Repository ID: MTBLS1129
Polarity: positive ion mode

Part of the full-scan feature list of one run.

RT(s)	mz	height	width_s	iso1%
636	494.809	3.4e4	2	-
636	392.284	3.3e4	2	-
636	842.520	3.2e4	2	48
636	776.553	2.9e4	2	67
636	771.613	2.8e4	2	-
636	753.543	2.7e4	2	-
636	764.057	2.6e4	2	54
636	761.077	2.2e4	1	-
636	703.841	2.1e4	1	-
636	750.037	2.0e4	2	-
636	410.761	1.9e4	2	-
636	390.768	1.9e4	2	-
636	743.589	1.8e4	1	-
636	416.782	1.7e4	2	-
636	385.901	1.6e4	1	-
636	794.075	1.5e4	1	-
636	257.936	1.4e4	2	-
636	731.600	1.4e4	2	-
636	383.788	1.3e4	3	-
636	822.642	1.2e4	2	-
636	730.584	1.2e4	2	-
636	868.532	1.2e4	1	-
636	218.911	1.2e4	2	-
636	384.283	1.1e4	2	-
636	820.608	1.1e4	2	-
636	453.783	1.0e4	1	-
636	223.987	1.0e4	6	-
636	399.772	4.0e5	2	44
636	478.329	3.0e5	2	23
636	371.264	2.5e5	2	39
636	398.762	2.2e5	2	41
636	412.779	2.1e5	2	48
636	504.342	1.4e5	2	26
636	413.785	8.6e4	2	37
636	411.772	8.3e4	2	-
636	506.357	8.3e4	2	29
636	752.557	7.6e4	2	-
636	184.074	7.3e4	2	-
636	372.274	7.0e4	3	39
636	724.519	6.5e4	2	-
636	319.191	6.5e4	2	19
636	391.777	6.1e4	2	-
636	321.209	5.3e4	2	-
636	718.572	4.9e4	2	40
636	424.779	4.8e4	2	50
636	464.746	4.3e4	3	20
636	405.789	3.7e4	2	52
636	603.536	3.1e4	3	36
636	702.537	3.0e4	2	-
636	463.741	2.9e4	2	47
636	780.063	2.9e4	2	-
636	763.608	2.8e4	2	-
636	477.757	2.8e4	2	-
636	700.522	2.6e4	2	-
636	343.287	2.5e4	3	48
636	386.760	2.5e4	2	-
636	404.788	2.5e4	2	73
636	797.625	2.4e4	2	-
636	577.518	2.3e4	3	45
636	707.536	2.1e4	2	-
636	339.217	2.1e4	2	-
636	689.554	2.1e4	2	60
636	336.219	2.0e4	1	-
636	381.742	1.9e4	3	-
636	815.693	1.8e4	2	-
636	717.581	1.8e4	2	-
636	837.619	1.8e4	2	-
636	575.497	1.6e4	2	-
636	403.772	1.6e4	1	-
636	337.204	1.6e4	2	-
636	331.841	1.5e4	2	-
636	476.315	1.3e4	2	-
636	772.063	1.3e4	1	-
636	601.521	1.3e4	3	42
636	490.814	1.2e4	3	-
636	346.257	1.2e4	2	-
636	422.227	1.1e4	2	-
636	322.217	1.0e4	2	-
636	786.069	1.0e4	2	-
636	497.186	9.7e3	2	-
636	716.516	9.6e3	2	-
636	473.724	9.5e3	2	-
636	369.743	8.7e3	2	-
637	141.983	1.3e5	3	-
637	230.889	5.2e4	8	-
637	813.683	4.4e4	2	-
637	362.239	3.5e4	2	-
637	385.753	2.9e4	3	71
637	100.957	2.8e4	3	-
637	395.758	1.9e4	3	53
637	143.980	1.8e4	3	-
637	627.529	1.8e4	4	42
637	299.889	1.7e4	3	-
637	394.750	1.5e4	2	-
637	472.734	1.4e4	2	-
637	605.545	1.3e4	3	-
637	364.264	1.3e4	3	-
637	481.229	1.2e4	2	-
637	370.753	1.1e4	3	-
637	384.788	9.9e3	2	-
637	98.961	6.2e4	4	-
637	271.916	5.0e4	3	-
637	407.756	2.3e4	2	57
637	163.989	2.2e4	3	-
637	379.255	1.9e4	2	-
637	167.984	1.1e4	3	-
637	137.987	1.1e5	6	14
637	124.956	2.3e4	5	-
637	953.420	1.8e4	1	-
637	126.971	1.7e4	3	-
637	303.882	1.3e4	8	-
637	335.164	1.0e4	3	-
638	165.986	4.0e4	4	-
638	163.992	2.6e4	3	-
638	182.960	1.4e4	2	-
638	969.418	1.1e4	1	-
638	99.513	9.8e3	7	-
638	230.141	6.7e4	6	-
638	172.956	5.9e4	3	-
638	131.930	4.0e4	3	-
638	174.954	3.0e4	3	-
638	115.963	2.2e4	7	-
638	133.928	1.7e4	3	-
638	91.505	1.3e4	6	-
638	943.390	1.2e4	2	-
638	176.952	9.8e3	2	-
638	254.915	9.2e3	3	-
638	96.961	7.6e4	8	-
638	241.884	4.0e4	3	-
638	225.911	3.7e4	3	-
638	90.507	3.0e4	6	-
638	184.002	2.1e4	10	-
638	197.914	1.3e4	3	-
638	186.955	1.3e4	6	-
638	238.943	1.2e4	3	-
639	124.086	8.7e4	5	-
639	142.977	5.2e4	10	-
639	81.522	3.2e4	9	-
639	247.167	2.9e4	4	15
639	278.891	1.4e4	4	-
639	165.113	1.2e4	5	-
639	163.097	1.0e4	8	-
639	149.956	9.9e3	8	-
639	148.086	8.9e3	5	-
639	111.983	2.4e4	14	-
639	61.008	1.3e4	8	-
639	89.508	4.7e4	20	-
639	258.887	1.7e4	33	-
639	125.082	1.4e4	7	-
640	128.951	2.8e5	40	-
640	169.977	3.6e4	27	-
640	123.040	1.7e4	14	-
640	236.939	1.2e4	3	-
640	68.994	1.6e4	19	-
640	118.065	1.5e4	11	-
640	198.937	9.9e3	6	-
640	156.041	9.5e3	15	19
641	275.888	2.3e4	9	-
641	392.815	1.4e4	7	-
641	127.967	8.8e3	25	-
641	158.961	1.0e5	17	-
641	247.894	2.3e4	7	-
641	288.920	9.5e3	4	-
641	219.896	3.6e4	3	-
641	347.818	1.2e4	11	-
641	82.014	1.0e4	14	-
642	112.956	3.8e4	14	-
642	260.925	2.4e4	3	-
642	125.987	2.7e5	20	-
642	97.992	8.2e4	14	-
642	167.012	2.2e4	20	-
642	126.956	1.2e4	37	-
642	130.967	4.3e5	14	3
643	208.943	4.3e4	14	-
643	171.992	1.1e4	21	-
643	297.873	1.1e4	14	-
644	236.939	1.3e4	2	-
647	146.979	1.3e4	14	-
648	260.922	1.1e4	5	-
649	218.974	1.7e4	21	-
649	236.939	1.1e4	6	-
650	142.973	2.0e4	8	-
650	98.513	9.1e3	23	-
652	276.895	1.1e4	30	-
652	271.920	2.2e4	3	-
653	219.899	9.5e3	5	-
653	111.970	1.8e4	26	-
654	154.991	7.4e4	31	-
654	113.964	5.3e5	37	3
655	318.899	1.2e4	24	-
655	234.946	8.9e3	19	-
657	271.916	2.2e4	3	-
657	259.892	1.1e4	17	-
658	334.871	8.9e3	23	-
659	129.953	9.0e3	44	-
660	214.918	1.2e6	1	-
660	84.958	1.0e6	1	-
660	232.928	1.0e5	1	-
660	298.042	1.0e5	1	-
660	279.094	7.6e4	1	20
660	316.053	3.4e4	2	-
660	88.951	3.1e4	1	-
660	198.940	2.1e4	1	-
660	77.038	1.5e4	2	-
660	131.084	1.3e4	1	-
660	220.870	1.0e4	3	-
660	182.985	6.5e4	26	-
660	287.889	2.7e4	25	-
660	142.969	1.9e4	2	-
661	236.942	1.1e4	12	-
662	271.916	2.1e4	3	-
663	142.082	2.1e4	27	-
665	141.960	4.4e5	41	-
666	259.892	8.7e3	3	-
667	97.969	2.6e4	33	-
668	236.942	1.1e4	3	-
671	230.893	1.8e4	2	-
675	236.942	1.1e4	3	-
677	236.939	9.8e3	2	-
690	214.917	1.1e6	1	-
690	84.959	1.1e6	1	1
690	474.836	2.2e5	3	-
690	298.042	1.1e5	1	12
690	279.093	6.2e4	2	13
690	241.979	4.4e4	1	-
690	316.054	4.0e4	2	8
690	88.951	3.1e4	1	-
690	100.110	1.3e4	2	-
690	231.907	1.0e4	21	-
690	236.073	4.5e4	32	-
717	143.998	3.9e4	52	-
